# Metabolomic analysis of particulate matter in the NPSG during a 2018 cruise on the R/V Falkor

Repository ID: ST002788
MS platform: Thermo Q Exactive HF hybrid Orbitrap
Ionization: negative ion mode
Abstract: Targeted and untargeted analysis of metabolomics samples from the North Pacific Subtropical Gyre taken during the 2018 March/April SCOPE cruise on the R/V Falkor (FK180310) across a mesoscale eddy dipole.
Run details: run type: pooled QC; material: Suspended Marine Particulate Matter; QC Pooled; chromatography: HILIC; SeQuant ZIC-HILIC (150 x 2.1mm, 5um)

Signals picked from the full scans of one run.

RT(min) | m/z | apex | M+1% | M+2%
16.84 | 60.967 | 5.6e5 | - | -
16.84 | 60.957 | 1.9e5 | - | -
16.86 | 61.017 | 4.2e5 | - | -
16.86 | 60.977 | 1.1e5 | - | -
16.87 | 166.054 | 1.3e5 | - | -
16.87 | 131.082 | 1.1e5 | - | -
16.89 | 60.870 | 5.8e5 | - | -
16.89 | 227.450 | 1.8e5 | - | -
16.90 | 80.916 | 3.3e5 | - | -
16.92 | 157.123 | 3.0e5 | - | -
16.92 | 107.037 | 1.2e5 | - | -
16.94 | 114.019 | 1.9e5 | - | -
16.94 | 142.962 | 9.9e4 | - | -
16.95 | 134.035 | 7.0e5 | - | -
16.95 | 130.040 | 5.4e5 | - | -
16.95 | 110.035 | 4.5e5 | - | -
16.95 | 175.062 | 4.4e5 | - | -
16.95 | 107.024 | 4.2e5 | - | -
16.95 | 124.051 | 3.8e5 | - | -
16.95 | 93.008 | 3.7e5 | - | -
16.95 | 186.078 | 3.4e5 | - | -
16.95 | 161.046 | 2.7e5 | - | -
16.95 | 202.073 | 2.3e5 | - | -
16.95 | 216.089 | 2.0e5 | - | -
16.95 | 166.062 | 1.8e5 | - | -
16.95 | 185.082 | 1.7e5 | - | -
16.95 | 210.078 | 1.4e5 | - | -
16.95 | 119.060 | 1.3e5 | - | -
16.95 | 135.056 | 1.3e5 | - | -
16.95 | 213.089 | 1.2e5 | - | -
16.95 | 116.019 | 1.1e5 | - | -
16.97 | 174.941 | 1.1e5 | - | -
16.98 | 198.956 | 1.2e5 | - | -
16.98 | 213.150 | 1.1e5 | - | -
16.98 | 147.030 | 1.0e5 | - | -
17.00 | 183.067 | 1.1e5 | - | -
17.01 | 172.062 | 2.3e5 | - | -
17.01 | 95.979 | 1.4e5 | - | -
17.01 | 158.047 | 1.1e5 | - | -
17.04 | 133.040 | 2.2e5 | - | -
